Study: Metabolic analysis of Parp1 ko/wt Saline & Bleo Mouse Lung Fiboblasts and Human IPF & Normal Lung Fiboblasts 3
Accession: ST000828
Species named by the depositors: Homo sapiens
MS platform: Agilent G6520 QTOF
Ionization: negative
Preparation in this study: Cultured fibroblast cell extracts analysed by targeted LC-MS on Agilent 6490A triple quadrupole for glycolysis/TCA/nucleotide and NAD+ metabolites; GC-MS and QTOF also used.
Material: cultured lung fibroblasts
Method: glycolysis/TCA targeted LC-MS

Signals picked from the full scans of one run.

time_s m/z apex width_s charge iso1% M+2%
259 130.086 6.5e4 56 1 8 -
260 483.295 1.1e4 20 1 28 -
261 339.208 1.3e4 23 1 22 37
261 377.234 4.2e3 23 - - -
262 303.233 6.1e5 23 1 21 -
262 310.145 9.7e3 47 - - -
262 461.310 8.6e3 23 1 30 -
263 319.237 3.7e3 18 - - -
265 909.548 1.7e4 26 - - -
265 911.562 1.3e4 26 1 48 -
265 317.224 4.7e3 25 1 29 -
266 281.248 8.4e5 23 1 19 -
266 201.022 2.8e4 16 1 10 -
267 270.251 4.6e3 22 - - -
268 910.552 9.5e3 25 - - -
269 301.217 3.8e4 22 1 25 -
269 882.520 2.5e4 24 - - -
270 269.248 2.1e4 24 - - -
270 888.562 1.8e4 25 - - -
270 867.536 3.8e3 27 - - -
272 459.294 4.4e3 20 - - -
273 279.233 4.4e5 21 1 19 -
273 885.550 3.8e5 26 1 50 18
273 857.517 9.1e4 23 1 50 28
273 883.532 7.3e4 23 1 48 -
273 881.517 5.1e4 23 - - -
273 913.577 6.0e3 27 - - -
273 855.501 5.6e3 22 1 50 -
273 869.552 4.7e3 27 - - -
273 889.568 4.4e3 26 - - -
274 861.547 1.6e4 25 1 48 -
274 871.545 4.8e3 25 - - -
275 255.232 1.7e6 20 1 17 2
275 435.295 1.2e4 22 1 27 -
275 351.220 9.4e3 22 1 26 11
275 267.232 8.2e3 20 - - -
276 277.216 2.7e4 21 - - -
276 1176.234 3.9e3 20 1 37 13
279 835.531 1.5e4 29 1 41 13
279 278.220 5.6e3 20 - - -
280 253.217 2.3e5 21 1 17 -
280 833.517 1.5e4 25 1 45 -
283 251.201 5.4e3 22 1 22 -
284 187.006 4.2e3 15 - - -
287 343.227 4.1e4 22 1 25 -
287 241.216 1.5e4 26 - - -
287 347.258 8.8e3 22 - - -
289 555.271 3.0e4 23 1 34 -
289 345.242 1.7e4 23 1 25 -
289 557.285 8.4e3 22 1 29 -
290 509.286 2.4e4 27 - - -
290 88.040 6.7e3 74 - - -
291 379.205 3.6e3 19 1 30 -
292 511.301 7.7e3 25 - - -
293 227.201 8.0e4 24 1 16 3
293 531.271 7.5e3 26 1 34 -
293 510.290 6.5e3 26 - - -
293 157.036 5.5e3 29 - - -
293 269.241 3.5e3 9 - - -
294 322.244 4.7e3 26 - - -
295 172.990 3.6e4 18 1 8 7
298 319.227 3.2e5 26 1 20 -
298 321.239 2.4e4 27 - - -
298 507.271 1.3e4 27 - - -
298 323.256 4.3e3 27 - - -
298 310.141 4.0e3 5 - - -
299 483.271 3.4e4 30 1 28 -
299 225.185 7.3e3 30 - - -
299 356.206 6.5e3 26 - - -
300 317.211 3.3e4 28 - - -
301 357.204 9.5e3 28 1 26 -
301 180.059 4.8e3 83 - - -
302 355.203 2.5e4 28 - - -
302 508.275 3.5e3 29 - - -
306 481.256 5.8e3 31 - - -
307 179.055 6.2e4 87 - - -
307 318.215 7.4e3 28 - - -
307 213.185 6.4e3 33 - - -
307 321.043 6.0e3 17 1 17 -
311 377.084 5.2e3 180 - - -
312 239.076 2.5e4 83 - - -
313 295.227 5.1e4 32 - - -
313 199.170 2.7e4 33 - - -
313 331.205 4.9e3 28 1 27 -
313 299.255 4.4e3 33 1 23 -
314 299.201 6.2e3 25 1 24 -
316 296.230 1.1e4 31 - - -
316 241.210 4.4e3 10 - - -
319 196.074 8.5e3 54 1 12 36
319 291.169 6.8e3 28 - - -
321 244.137 6.8e3 34 1 17 -
322 188.986 1.9e4 16 1 9 -
324 146.081 2.8e4 63 - - -
324 297.241 4.4e3 33 - - -
324 200.173 4.2e3 31 - - -
328 293.182 6.0e3 9 - - -
330 116.071 2.1e4 55 - - -
332 387.165 1.3e4 36 - - -
332 293.178 6.2e3 21 1 28 -
334 220.118 2.6e4 61 1 12 -
335 682.588 3.5e3 116 - - -
340 684.601 4.2e3 129 - - -
340 871.384 3.5e3 47 - - -
341 710.278 7.7e3 71 1 32 -
341 373.173 5.3e3 43 - - -
343 371.158 3.5e3 43 - - -
344 114.055 8.7e3 52 - - -
344 59.014 8.2e3 124 - - -
345 171.138 6.4e3 55 1 12 -
346 153.018 1.3e4 23 - - -
350 477.220 3.4e3 52 1 27 -
353 712.278 3.5e3 63 1 31 -
359 316.116 1.3e5 85 1 12 -
359 165.074 3.6e3 42 - - -
365 164.071 3.4e4 42 - - -
365 421.173 7.0e3 40 - - -
366 168.042 4.3e3 94 - - -
367 217.022 3.5e3 14 - - -
369 203.082 1.8e4 36 - - -
369 318.109 4.9e3 45 - - -
370 460.183 4.3e3 33 1 29 -
375 243.082 8.4e3 98 - - -
375 573.217 7.4e3 70 - - -
376 806.274 7.5e3 83 1 32 -
376 405.145 4.7e3 44 - - -
380 242.079 9.5e4 97 - - -
380 282.083 8.0e3 64 - - -
381 294.069 1.7e4 109 - - -
381 148.043 9.8e3 54 - - -
384 292.071 5.0e4 112 1 11 -
393 549.173 8.2e3 81 - - -
396 171.006 4.9e3 105 - - -
397 248.972 7.4e3 184 - - -
402 212.002 1.4e4 18 - - -
405 157.122 8.8e3 62 - - -
414 345.142 1.3e4 36 1 15 -
414 222.134 5.0e3 158 - - -
425 130.051 5.4e3 62 - - -
432 392.133 1.1e4 34 - - -
440 135.031 1.9e5 43 - - -
440 143.107 6.7e3 24 - - -
444 136.033 1.3e4 42 - - -
445 165.978 4.5e3 12 - - -
450 379.247 4.8e3 44 1 25 -
453 599.318 4.0e4 21 1 31 -
457 213.113 1.1e4 21 1 15 -
457 137.025 3.6e3 15 - - -
458 329.189 2.7e4 25 1 19 -
460 619.287 2.9e4 22 1 34 13
464 414.212 1.4e4 19 1 26 -
464 597.303 7.1e3 24 1 30 -
470 571.287 1.1e4 30 1 35 -
472 175.095 4.2e3 20 - - -
473 207.069 7.6e3 273 - - -
474 387.193 3.4e4 32 1 23 38
474 182.012 1.2e4 33 - - -
475 351.217 1.0e5 30 1 23 -
475 315.194 1.1e4 30 - - -
475 173.093 3.7e3 79 - - -
478 333.206 1.1e4 35 1 29 -
479 353.229 7.7e3 46 1 24 -
481 171.102 5.0e3 38 - - -
488 175.042 9.6e3 340 - - -
489 419.220 3.7e3 12 - - -
493 862.558 4.8e3 35 1 60 -
496 864.573 5.9e3 33 1 55 -
496 833.515 5.4e3 22 - - -
497 834.528 2.8e5 22 1 50 -
500 836.542 2.1e5 21 1 44 -
500 832.511 9.7e3 22 - - -
500 866.589 5.1e3 26 1 50 -
501 838.558 1.6e5 21 1 46 17
505 810.529 4.1e5 18 1 46 -
505 842.589 1.2e4 21 1 55 -
505 824.545 3.9e3 38 - - -
506 812.541 1.6e5 18 1 40 -
506 808.511 2.7e4 19 1 44 -
507 806.496 2.2e4 18 1 51 -
509 383.242 1.8e4 40 1 26 5
509 419.224 3.8e3 29 1 31 -
511 814.555 3.8e4 19 1 39 -
511 817.577 6.7e3 21 1 36 -
512 115.076 6.2e3 38 - - -
514 782.496 2.3e4 17 1 49 -
514 816.572 1.5e4 20 - - -
514 784.510 1.4e4 17 - - -
517 788.544 3.8e5 17 1 45 12
517 786.528 1.2e5 16 1 46 -
517 785.514 5.4e3 18 - - -
519 774.529 6.2e3 16 1 51 17
523 760.512 8.3e4 14 1 43 19
524 758.495 1.4e4 15 1 45 -
524 535.152 6.3e3 32 1 31 8
525 267.073 1.9e5 40 1 12 -
530 242.175 2.4e4 19 1 15 -
531 180.066 3.0e4 29 1 11 -
531 303.049 1.9e4 41 - - -
531 732.480 1.3e4 20 1 42 -
531 269.078 3.7e3 38 - - -
532 305.046 7.2e3 39 - - -
534 734.495 8.4e3 25 1 41 -
534 539.136 5.5e3 52 1 25 -
540 483.115 1.6e4 35 1 20 -
540 392.086 8.9e3 22 1 15 8
540 514.282 4.1e3 23 1 38 -
540 802.558 3.6e3 49 - - -
542 353.232 8.3e3 24 1 23 -
542 482.118 4.2e3 32 - - -
547 389.208 5.3e3 18 - - -
554 628.174 1.0e4 39 - - -
562 1001.106 1.0e4 26 1 34 24
562 1187.128 5.0e3 23 - - -
563 877.092 5.8e3 27 - - -
563 1062.110 4.8e3 23 2 153 -
565 124.007 1.8e6 28 1 3 5
565 249.021 1.2e5 27 1 7 10
565 874.093 6.5e4 26 1 27 36
565 749.078 5.6e4 29 1 22 32
565 999.108 2.3e4 26 1 34 -
566 499.049 8.1e4 30 1 13 21
566 624.064 2.8e4 31 1 19 28
566 1124.122 2.3e4 24 1 57 55
566 79.957 8.7e3 25 - - -
566 1124.621 5.5e3 22 1 90 -
566 1188.127 5.3e3 22 2 101 -
566 878.088 4.8e3 26 - - -
567 1186.628 7.7e3 22 1 115 70
567 1061.613 7.0e3 23 1 104 -
568 374.035 7.7e3 31 - - -
568 1127.121 3.9e3 24 - - -
568 752.077 3.8e3 31 - - -
571 190.053 3.6e3 32 - - -
575 369.227 8.4e3 44 1 25 9
579 166.017 1.6e4 28 - - -
584 118.050 1.1e4 27 - - -
584 271.003 4.4e3 49 - - -
588 174.087 9.6e3 28 - - -
590 131.082 9.0e3 28 1 8 -
595 469.099 1.6e4 65 - - -
598 468.103 4.4e3 60 - - -
604 145.061 2.0e5 33 1 6 -
605 127.050 1.7e4 32 - - -
609 217.003 4.1e3 100 - - -
613 248.972 7.1e3 68 - - -
618 134.894 3.9e3 66 1 14 -
631 124.996 5.1e3 19 - - -
646 154.061 2.3e4 30 - - -
648 214.048 1.3e5 27 - - -
648 451.085 5.6e3 20 - - -
652 701.189 1.1e4 36 1 30 44
652 215.050 8.8e3 26 - - -
652 140.011 6.9e3 26 - - -
653 131.045 2.5e4 29 - - -
656 274.005 9.0e3 21 - - -
657 272.006 2.4e4 23 - - -
658 249.037 8.8e3 49 1 14 7
659 247.040 2.5e4 43 - - -
659 524.298 2.1e4 13 1 30 6
659 329.965 7.6e3 19 1 8 69
659 113.035 4.6e3 31 - - -
659 387.923 4.3e3 19 1 9 -
661 570.281 4.3e3 14 1 33 -
661 447.878 3.5e3 17 - - -
662 261.056 5.1e3 55 - - -
662 389.920 3.8e3 20 - - -
663 568.266 6.8e3 14 1 34 -
665 208.933 3.9e3 26 - - -
667 522.282 5.9e3 13 1 31 -
670 544.267 6.1e3 13 1 33 -
676 955.971 3.0e5 56 1 19 33
676 855.976 8.4e3 59 1 19 -
679 92.928 1.3e4 31 - - -
681 221.012 1.8e4 10 1 15 -
681 298.989 8.9e3 11 1 23 13
681 94.925 8.2e3 31 - - -
681 152.883 6.5e3 26 - - -
681 150.886 6.2e3 25 - - -
681 187.042 4.4e3 13 - - -
682 199.037 8.2e3 10 1 8 -
682 293.032 7.7e3 8 1 12 8
683 268.800 2.2e4 23 - - -
683 272.794 4.8e3 23 - - -
684 562.585 5.6e3 22 - - -
685 1010.025 2.4e4 14 1 25 6
685 270.797 1.4e4 23 - - -
685 146.982 1.4e4 17 - - -
685 266.803 1.4e4 23 - - -
685 326.758 6.4e3 20 - - -
685 502.631 6.2e3 20 - - -
685 442.675 6.0e3 18 - - -
685 328.755 5.6e3 21 - - -
685 794.420 4.7e3 17 - - -
685 210.841 4.0e3 26 - - -
685 386.713 3.8e3 16 - - -
685 618.547 3.6e3 16 1 33 95
686 560.588 6.9e3 19 - - -
686 444.672 6.5e3 20 - - -
686 504.628 5.3e3 19 - - -
686 500.633 5.2e3 21 - - -
686 558.591 4.9e3 19 - - -
686 446.669 4.2e3 19 - - -
687 796.417 4.4e3 15 - - -
688 218.103 4.7e4 9 1 10 2
688 254.080 3.6e3 9 - - -
689 189.040 1.9e4 12 1 8 -
690 171.027 1.5e4 27 1 6 -
694 89.024 5.4e3 26 - - -
697 201.037 9.6e3 9 1 9 -
698 128.034 1.4e4 18 - - -
698 152.995 4.8e3 16 - - -
705 338.935 4.3e3 50 - - -
707 118.969 8.3e3 89 - - -
709 185.023 5.9e3 18 - - -
711 362.980 1.2e4 62 - - -
714 116.972 2.3e4 86 - - -
716 444.982 7.9e3 62 - - -
716 526.985 6.7e3 56 - - -
716 306.025 4.2e3 59 - - -
717 608.985 4.8e3 53 - - -
717 364.977 4.3e3 66 - - -
719 141.016 2.2e5 106 - - -
719 446.980 3.6e3 55 - - -
720 280.977 7.4e3 69 - - -
721 469.027 1.9e4 49 - - -
722 59.014 3.9e4 110 1 4 -
722 387.024 3.2e4 57 - - -
722 551.029 1.1e4 45 - - -
722 633.029 7.5e3 38 1 19 -
722 690.981 3.7e3 38 - - -
726 305.022 3.8e4 68 - - -
726 223.019 2.0e4 80 - - -
726 142.020 1.1e4 97 - - -
726 388.028 4.1e3 56 - - -
728 715.026 5.0e3 36 - - -
738 175.042 1.3e4 66 - - -
739 217.003 3.8e3 60 - - -
747 410.985 3.7e3 80 - - -
748 207.069 6.1e3 67 - - -
750 345.014 6.1e3 91 - - -
750 217.008 3.5e3 27 - - -
763 135.029 7.4e3 32 1 10 -
766 203.103 3.5e3 15 - - -
767 225.085 3.5e3 17 - - -
772 217.003 4.0e3 209 - - -
778 450.092 1.7e4 35 - - -
778 165.040 9.4e3 28 - - -
779 451.089 6.9e4 34 1 18 -
782 245.042 2.4e4 16 1 9 -
782 453.093 3.6e3 29 - - -
789 195.050 1.1e4 15 1 12 4
801 308.097 5.1e3 18 1 18 -
807 228.003 8.2e3 19 - - -
808 190.035 3.5e3 15 - - -
810 226.996 7.2e4 20 - - -
810 151.025 4.0e4 26 1 8 1
810 173.008 2.5e4 23 - - -
810 228.993 2.4e4 20 1 8 -
810 99.008 2.1e4 21 1 6 -
810 112.987 1.3e4 20 1 5 -
810 226.012 1.0e4 20 - - -
810 191.019 7.1e3 21 - - -
810 87.008 4.1e3 15 - - -
811 175.025 8.2e4 16 1 7 2
811 142.998 2.4e4 27 1 7 -
811 208.985 1.3e4 24 1 8 38
811 129.019 1.0e4 18 1 12 -
811 115.003 6.9e3 15 - - -
811 111.008 5.6e3 20 - - -
811 181.009 3.9e3 25 - - -
813 57.034 4.1e3 20 - - -
820 324.092 8.1e3 15 1 16 -
834 176.983 3.9e3 107 - - -
835 437.072 3.6e3 33 1 21 -
848 146.045 5.4e3 15 - - -
848 695.463 4.5e3 51 - - -
864 175.032 7.0e3 18 - - -
864 191.986 4.0e3 17 - - -
865 189.988 1.0e4 17 - - -
865 211.970 7.8e3 17 - - -
867 154.011 2.0e4 16 1 7 -
867 331.012 1.7e4 12 1 12 -
867 486.031 6.8e3 11 - - -
867 236.015 4.7e3 16 - - -
868 132.030 2.4e5 15 1 5 1
868 287.049 6.1e4 12 1 10 3
868 167.020 2.8e4 12 - - -
868 88.040 6.6e3 13 - - -
868 345.008 4.9e3 7 - - -
868 114.019 4.2e3 14 - - -
868 464.049 3.9e3 11 1 13 -
869 309.031 1.5e4 11 1 10 3
869 115.003 1.2e4 14 - - -
869 442.067 8.4e3 10 1 16 5
869 214.032 5.0e3 15 - - -
875 345.025 8.7e3 9 1 16 -
876 323.046 1.1e4 10 1 17 -
877 301.064 2.8e4 10 1 12 3
877 671.463 5.1e3 46 1 44 -
880 673.478 5.7e3 51 1 41 -
881 228.047 5.3e3 18 - - -
